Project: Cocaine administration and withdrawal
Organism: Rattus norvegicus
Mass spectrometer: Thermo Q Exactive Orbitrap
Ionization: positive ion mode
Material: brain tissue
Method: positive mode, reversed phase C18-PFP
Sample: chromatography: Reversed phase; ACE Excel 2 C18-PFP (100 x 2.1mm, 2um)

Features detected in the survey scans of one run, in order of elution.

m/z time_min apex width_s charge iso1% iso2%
807.1 3.20 2.6e4 4 - - -
791.9 3.21 1.1e5 2 1 37 -
815.6 3.21 1.0e5 3 - - -
907.7 3.21 2.9e4 6 - - -
915.3 3.21 2.7e4 3 1 63 -
947.6 3.21 2.6e4 3 1 74 -
697.9 3.22 9.0e4 3 - - -
785.4 3.22 8.4e4 2 1 49 27
588.0 3.22 5.2e4 3 - - -
809.2 3.22 5.0e4 4 1 63 -
176.1 3.22 3.2e4 22 - - -
698.3 3.23 1.0e5 3 - - -
232.1 3.23 4.4e4 2 - - -
95.0 3.23 4.3e4 7 - - -
362.2 3.23 4.3e4 2 1 23 -
705.5 3.23 4.2e4 3 - - -
378.0 3.23 4.2e4 2 - - -
582.5 3.23 4.0e4 1 - - -
361.2 3.23 3.8e4 3 - - -
808.3 3.23 3.4e4 4 - - -
723.8 3.23 3.1e4 6 - - -
706.0 3.23 1.2e5 2 1 30 -
704.5 3.23 5.7e4 3 - - -
940.9 3.23 5.1e4 2 1 64 -
678.4 3.23 4.6e4 3 - - -
313.2 3.23 3.4e4 3 - - -
250.2 3.23 3.1e4 2 - - -
370.3 3.23 2.9e4 2 - - -
788.7 3.23 2.8e4 3 - - -
729.7 3.23 2.8e4 4 - - -
924.1 3.23 2.7e4 3 - - -
722.7 3.23 2.6e4 3 - - -
601.1 3.23 2.6e4 3 - - -
599.3 3.24 1.1e5 2 - - -
790.6 3.24 3.1e4 11 - - -
720.4 3.24 2.8e4 3 - - -
710.3 3.24 2.6e4 3 - - -
495.2 3.25 6.2e4 2 - - -
496.2 3.25 4.6e4 2 - - -
813.5 3.25 3.2e4 3 - - -
604.4 3.25 2.8e4 4 - - -
729.0 3.25 2.8e4 6 - - -
964.3 3.25 2.8e4 8 - - -
762.2 3.25 4.9e4 4 - - -
714.4 3.25 4.4e4 3 - - -
727.1 3.25 4.0e4 3 1 57 -
664.2 3.25 3.7e4 2 - - -
892.4 3.25 3.4e4 4 1 65 -
759.4 3.25 3.0e4 2 - - -
743.3 3.25 2.9e4 4 - - -
821.0 3.25 2.6e4 6 - - -
315.2 3.26 9.3e4 2 - - -
746.2 3.26 6.4e4 2 1 49 -
316.2 3.26 4.4e4 2 - - -
750.3 3.26 4.2e4 2 - - -
752.1 3.26 3.7e4 3 - - -
804.3 3.26 3.6e4 3 - - -
634.5 3.26 2.6e4 5 - - -
820.0 3.26 2.5e4 3 - - -
119.1 3.27 7.0e4 84 - - -
688.8 3.27 5.1e4 4 - - -
903.8 3.27 4.0e4 3 1 51 -
550.3 3.27 3.5e4 2 - - -
207.0 3.27 3.3e4 8 - - -
191.1 3.27 2.6e4 20 - - -
860.8 3.27 8.6e4 2 1 46 -
903.2 3.27 6.8e4 2 - - -
834.8 3.27 3.9e4 3 - - -
328.1 3.27 2.9e4 3 - - -
683.1 3.27 2.8e4 2 - - -
866.3 3.28 2.8e4 3 1 83 -
294.9 3.28 2.6e4 3 - - -
901.0 3.29 7.7e4 2 1 64 -
731.1 3.29 6.7e4 3 - - -
194.1 3.29 6.5e4 7 - - -
732.7 3.29 4.6e4 4 - - -
177.0 3.29 3.8e4 20 - - -
248.0 3.30 7.4e4 2 - - -
621.6 3.30 6.3e4 3 - - -
547.2 3.30 4.6e4 2 1 27 -
253.2 3.30 2.7e4 3 - - -
743.9 3.30 6.9e4 3 1 26 18
569.5 3.30 3.9e4 2 1 34 -
247.3 3.30 3.1e4 2 - - -
880.0 3.30 2.7e4 3 - - -
832.1 3.31 6.2e4 3 - - -
639.3 3.32 5.9e4 4 - - -
462.4 3.32 5.6e4 2 - - -
463.4 3.32 4.3e4 2 - - -
779.8 3.32 2.7e4 4 - - -
832.7 3.32 2.5e4 5 - - -
918.2 3.32 4.5e4 2 - - -
913.9 3.33 6.8e4 3 - - -
769.5 3.33 6.1e4 2 - - -
934.9 3.33 2.9e4 2 - - -
761.7 3.33 2.9e4 4 - - -
785.0 3.33 2.8e4 3 - - -
648.3 3.33 2.7e4 2 - - -
795.1 3.34 1.2e5 3 1 12 -
635.9 3.34 1.1e5 3 1 22 -
794.4 3.34 1.1e5 4 - - -
782.9 3.34 8.1e4 3 1 22 -
782.3 3.34 7.2e4 3 - - -
933.9 3.34 2.7e4 3 - - -
173.0 3.35 5.7e4 24 - - -
895.0 3.35 4.2e4 5 - - -
301.1 3.35 4.0e4 3 - - -
682.6 3.35 3.5e4 5 - - -
902.5 3.35 4.5e4 3 - - -
924.3 3.35 4.3e4 3 1 74 -
350.2 3.35 4.1e4 3 1 25 -
304.2 3.35 2.7e4 3 - - -
214.0 3.36 9.0e4 4 - - -
838.9 3.36 7.3e4 3 1 78 -
645.1 3.36 6.8e4 3 - - -
707.4 3.36 6.5e4 3 - - -
860.1 3.36 5.5e4 3 - - -
788.7 3.36 5.2e4 3 - - -
303.1 3.36 2.5e4 3 - - -
197.0 3.37 1.1e5 5 - - -
803.8 3.37 8.1e4 3 1 33 21
802.4 3.37 8.0e4 2 - - -
896.9 3.37 6.5e4 2 1 38 25
948.5 3.37 5.5e4 3 1 47 -
895.9 3.37 5.0e4 2 - - -
280.1 3.37 4.6e4 3 - - -
594.2 3.37 3.7e4 2 1 47 -
265.2 3.37 3.1e4 4 - - -
859.5 3.37 2.5e4 4 - - -
874.7 3.37 3.4e4 3 - - -
760.2 3.38 1.2e5 4 - - -
837.8 3.38 1.2e5 2 - - -
757.0 3.38 7.7e4 2 1 35 -
175.0 3.38 3.8e4 20 - - -
378.1 3.38 2.5e4 6 1 42 -
759.9 3.39 1.2e5 3 - - -
760.7 3.39 1.1e5 3 - - -
837.3 3.39 6.1e4 4 - - -
315.9 3.39 3.7e4 3 - - -
790.8 3.39 3.5e4 3 - - -
756.4 3.39 3.5e4 3 - - -
777.6 3.39 3.3e4 2 - - -
591.2 3.39 3.0e4 3 - - -
875.2 3.39 2.6e4 5 1 74 -
747.7 3.40 3.3e4 2 - - -
613.5 3.40 3.0e4 3 - - -
816.9 3.40 9.3e4 3 - - -
95.1 3.40 4.3e4 4 - - -
791.6 3.40 3.9e4 3 - - -
882.2 3.41 5.9e4 2 - - -
292.2 3.41 5.2e4 2 - - -
99.1 3.41 2.7e4 53 - - -
244.1 3.42 6.6e4 2 - - -
881.4 3.42 4.0e4 3 - - -
355.2 3.42 3.5e4 3 - - -
644.3 3.42 2.6e4 3 - - -
372.2 3.42 6.1e4 2 - - -
206.1 3.42 3.1e4 23 - - -
923.2 3.42 2.9e4 4 - - -
918.4 3.43 4.1e4 2 1 52 -
377.2 3.44 4.8e4 2 - - -
263.2 3.44 3.9e4 3 - - -
269.1 3.44 2.7e4 3 - - -
469.2 3.45 6.2e4 3 - - -
95.3 3.45 7.7e4 7 - - -
870.5 3.45 5.8e4 3 - - -
172.2 3.45 4.0e4 33 - - -
689.2 3.45 3.7e4 2 - - -
208.1 3.46 5.0e4 2 - - -
976.6 3.46 3.6e4 2 1 39 -
131.2 3.46 3.0e4 35 - - -
690.1 3.46 2.8e4 3 - - -
821.9 3.46 2.8e4 3 - - -
985.7 3.46 2.6e4 2 - - -
726.6 3.47 8.9e4 2 1 27 17
925.4 3.47 4.1e4 4 1 64 -
734.2 3.47 3.2e4 3 - - -
748.6 3.47 2.8e4 4 - - -
258.2 3.47 2.7e4 7 - - -
732.7 3.47 5.3e4 2 1 34 -
704.3 3.47 3.3e4 5 1 42 -
396.3 3.47 2.9e4 3 - - -
884.3 3.48 1.2e5 3 1 76 -
870.2 3.48 3.7e4 3 - - -
896.0 3.48 2.6e4 3 - - -
767.7 3.49 1.3e5 3 1 22 -
606.9 3.49 8.0e4 3 - - -
736.7 3.49 7.9e4 3 - - -
447.0 3.49 6.0e4 3 - - -
313.0 3.49 5.5e4 3 - - -
352.2 3.49 5.5e4 2 - - -
657.7 3.49 4.4e4 3 - - -
831.4 3.49 4.1e4 2 1 48 -
882.7 3.49 4.1e4 4 - - -
314.2 3.49 4.0e4 8 - - -
424.2 3.49 3.7e4 3 - - -
426.2 3.49 3.7e4 3 - - -
814.2 3.49 3.2e4 4 - - -
874.7 3.49 2.8e4 3 - - -
883.8 3.49 1.1e5 3 - - -
448.9 3.49 9.7e4 3 - - -
598.8 3.49 9.6e4 2 1 35 18
605.8 3.49 9.3e4 2 - - -
603.8 3.49 8.5e4 3 - - -
758.8 3.49 6.6e4 3 - - -
683.4 3.49 6.3e4 2 - - -
448.1 3.49 5.2e4 3 - - -
607.6 3.49 4.9e4 3 - - -
316.0 3.49 4.8e4 3 - - -
579.1 3.49 4.7e4 4 - - -
725.7 3.49 4.7e4 3 - - -
797.1 3.49 4.2e4 2 1 39 -
919.7 3.49 4.2e4 4 - - -
241.0 3.49 4.1e4 3 - - -
298.0 3.49 4.0e4 4 - - -
670.8 3.49 4.0e4 3 - - -
363.9 3.49 3.9e4 2 - - -
709.2 3.49 3.8e4 4 - - -
270.1 3.49 3.8e4 3 - - -
881.9 3.49 3.6e4 4 - - -
833.1 3.49 3.2e4 3 - - -
580.0 3.49 3.2e4 3 - - -
563.0 3.49 3.2e4 2 - - -
582.1 3.49 3.1e4 2 - - -
746.7 3.49 3.1e4 2 - - -
734.9 3.49 3.0e4 4 - - -
835.9 3.49 2.9e4 3 - - -
880.5 3.49 2.9e4 2 - - -
710.2 3.49 2.9e4 3 - - -
957.8 3.49 2.8e4 1 - - -
564.1 3.49 2.8e4 2 - - -
777.1 3.49 2.5e4 3 - - -
602.9 3.50 1.2e5 2 - - -
136.2 3.50 1.2e5 3 - - -
604.8 3.50 9.1e4 2 - - -
784.8 3.50 8.4e4 2 1 28 -
202.1 3.50 7.9e4 3 - - -
331.1 3.50 7.6e4 2 - - -
658.5 3.50 6.9e4 2 - - -
134.2 3.50 6.7e4 3 - - -
449.8 3.50 6.1e4 3 - - -
691.0 3.50 6.1e4 3 - - -
332.1 3.50 5.2e4 2 - - -
921.1 3.50 5.2e4 4 - - -
425.2 3.50 5.2e4 3 - - -
330.3 3.50 4.8e4 4 - - -
777.8 3.50 4.7e4 2 - - -
792.7 3.50 4.3e4 2 - - -
415.2 3.50 4.0e4 3 - - -
436.8 3.50 3.8e4 2 - - -
883.1 3.50 3.6e4 3 - - -
427.1 3.50 3.6e4 3 - - -
774.0 3.50 3.3e4 2 - - -
820.4 3.50 3.3e4 5 - - -
588.7 3.50 3.2e4 3 - - -
608.9 3.50 3.1e4 2 - - -
239.9 3.50 3.1e4 2 - - -
745.8 3.50 3.1e4 3 - - -
775.0 3.50 3.1e4 4 - - -
756.9 3.50 2.9e4 3 - - -
936.5 3.50 2.8e4 3 - - -
354.2 3.50 2.8e4 3 - - -
900.2 3.50 2.6e4 4 - - -
445.9 3.51 8.5e4 3 - - -
250.1 3.51 8.1e4 2 - - -
315.0 3.51 7.5e4 3 - - -
593.0 3.51 7.0e4 2 - - -
255.2 3.51 6.9e4 2 - - -
381.8 3.51 6.0e4 2 - - -
215.1 3.51 5.7e4 3 - - -
423.2 3.51 5.6e4 3 - - -
602.1 3.51 5.3e4 2 - - -
311.9 3.51 4.6e4 3 - - -
766.5 3.51 4.3e4 2 - - -
631.9 3.51 4.0e4 3 - - -
793.6 3.51 4.0e4 5 1 62 -
318.2 3.51 3.4e4 5 - - -
249.3 3.51 3.1e4 3 - - -
803.5 3.51 2.7e4 5 1 47 -
445.0 3.52 5.6e4 3 - - -
297.1 3.52 3.1e4 3 - - -
730.4 3.52 2.6e4 4 - - -
289.1 3.52 3.4e4 5 - - -
859.6 3.52 3.0e4 5 1 68 -
682.3 3.52 2.5e4 2 - - -
214.0 3.53 9.0e4 3 - - -
140.2 3.53 4.6e4 2 - - -
213.0 3.53 4.5e4 11 - - -
350.2 3.53 3.1e4 2 - - -
859.1 3.53 2.6e4 3 - - -
895.7 3.54 6.4e4 2 - - -
260.1 3.54 6.0e4 2 - - -
631.0 3.54 5.4e4 3 - - -
117.2 3.54 4.7e4 5 - - -
210.0 3.54 4.6e4 18 - - -
696.4 3.54 9.0e4 2 1 44 -
348.9 3.54 8.9e4 2 - - -
818.3 3.54 4.0e4 2 - - -
340.3 3.54 3.9e4 4 - - -
390.3 3.55 8.5e4 2 1 24 -
902.4 3.55 2.9e4 2 - - -
824.5 3.56 4.8e4 4 - - -
792.1 3.56 2.8e4 3 - - -
416.4 3.56 5.4e4 2 - - -
226.1 3.56 3.3e4 3 - - -
814.2 3.56 3.2e4 2 - - -
125.2 3.56 3.1e4 59 - - -
218.0 3.57 5.7e4 6 - - -
206.2 3.57 3.5e4 12 - - -
848.4 3.57 3.2e4 3 - - -
668.8 3.57 3.1e4 4 - - -
208.1 3.58 4.7e4 3 - - -
621.2 3.58 3.6e4 3 - - -
287.2 3.58 3.0e4 2 - - -
759.3 3.58 2.6e4 3 - - -
224.1 3.59 4.5e4 11 - - -
347.2 3.59 2.9e4 3 - - -
468.3 3.59 2.7e4 2 - - -
343.2 3.59 9.7e4 2 - - -
344.2 3.59 4.1e4 2 - - -
969.9 3.59 3.7e4 2 1 85 -
346.2 3.59 3.3e4 3 - - -
932.8 3.59 2.7e4 3 - - -
372.2 3.59 2.6e4 4 - - -
204.2 3.60 1.3e5 3 - - -
306.2 3.60 1.1e5 2 1 18 -
690.9 3.60 3.2e4 4 - - -
852.9 3.61 8.1e4 2 1 58 -
688.5 3.61 3.7e4 3 1 34 -
370.9 3.61 1.2e5 3 - - -
740.4 3.61 7.7e4 2 1 46 13
362.3 3.61 5.3e4 2 - - -
745.6 3.61 5.2e4 3 1 31 -
381.9 3.61 4.8e4 2 - - -
812.9 3.61 4.8e4 3 1 75 -
690.5 3.61 4.2e4 2 - - -
221.1 3.61 3.0e4 7 - - -
832.3 3.61 2.9e4 2 - - -
869.9 3.61 2.7e4 3 - - -
195.1 3.62 9.0e4 13 - - -
438.3 3.62 5.5e4 2 1 36 -
951.5 3.62 4.7e4 2 1 70 -
892.1 3.63 5.0e4 3 1 58 30
377.2 3.63 4.9e4 2 - - -
891.5 3.63 4.8e4 3 - - -
824.0 3.63 4.5e4 2 - - -
304.2 3.63 4.2e4 3 1 31 -
861.2 3.63 4.1e4 3 - - -
421.3 3.63 3.9e4 2 - - -
318.2 3.63 2.9e4 3 - - -
941.4 3.63 2.7e4 1 - - -
778.1 3.63 2.6e4 2 - - -
162.1 3.64 5.7e4 7 - - -
896.8 3.64 2.9e4 3 - - -
841.4 3.64 2.6e4 3 - - -
144.3 3.64 3.4e4 8 - - -
518.4 3.64 3.4e4 3 - - -
86.6 3.64 3.1e4 6 - - -
914.0 3.64 2.6e4 8 - - -
124.2 3.65 2.8e4 19 - - -
273.2 3.66 4.9e4 4 - - -
938.8 3.66 3.1e4 4 - - -
158.2 3.66 3.0e4 6 - - -
268.1 3.66 2.9e4 8 - - -
251.1 3.66 2.8e4 9 - - -
352.3 3.67 6.1e4 2 1 25 -
235.2 3.67 4.4e4 3 - - -
394.3 3.67 3.6e4 3 - - -
953.1 3.67 2.8e4 8 - - -
797.5 3.67 2.7e4 2 1 52 -
938.3 3.67 2.5e4 5 - - -
176.1 3.67 3.0e4 18 - - -
834.6 3.67 2.8e4 2 - - -
403.8 3.68 7.8e4 2 - - -
460.4 3.68 5.8e4 2 - - -
345.2 3.68 4.6e4 2 - - -
384.2 3.68 4.4e4 2 - - -
784.4 3.68 4.4e4 2 1 45 -
393.3 3.68 4.0e4 3 - - -
362.2 3.68 3.8e4 2 - - -
121.2 3.68 3.5e4 10 - - -
346.2 3.68 2.7e4 2 - - -
915.0 3.68 2.6e4 8 1 80 -
443.4 3.68 3.3e4 3 - - -
279.1 3.68 2.6e4 13 - - -
940.1 3.68 2.6e4 4 1 81 -
540.4 3.69 5.5e4 3 1 41 -
820.1 3.69 4.6e4 2 1 42 -
141.2 3.69 3.7e4 6 - - -
909.8 3.69 3.5e4 4 1 65 -
909.2 3.70 2.9e4 5 - - -
787.1 3.71 6.2e4 2 - - -
806.0 3.71 4.1e4 4 - - -
192.2 3.71 2.5e4 19 - - -
290.0 3.72 4.2e4 3 - - -
805.6 3.72 3.5e4 2 - - -
282.1 3.72 2.6e4 5 - - -
394.1 3.73 5.2e4 4 - - -
190.1 3.73 4.9e4 3 - - -
321.8 3.73 4.7e4 2 - - -
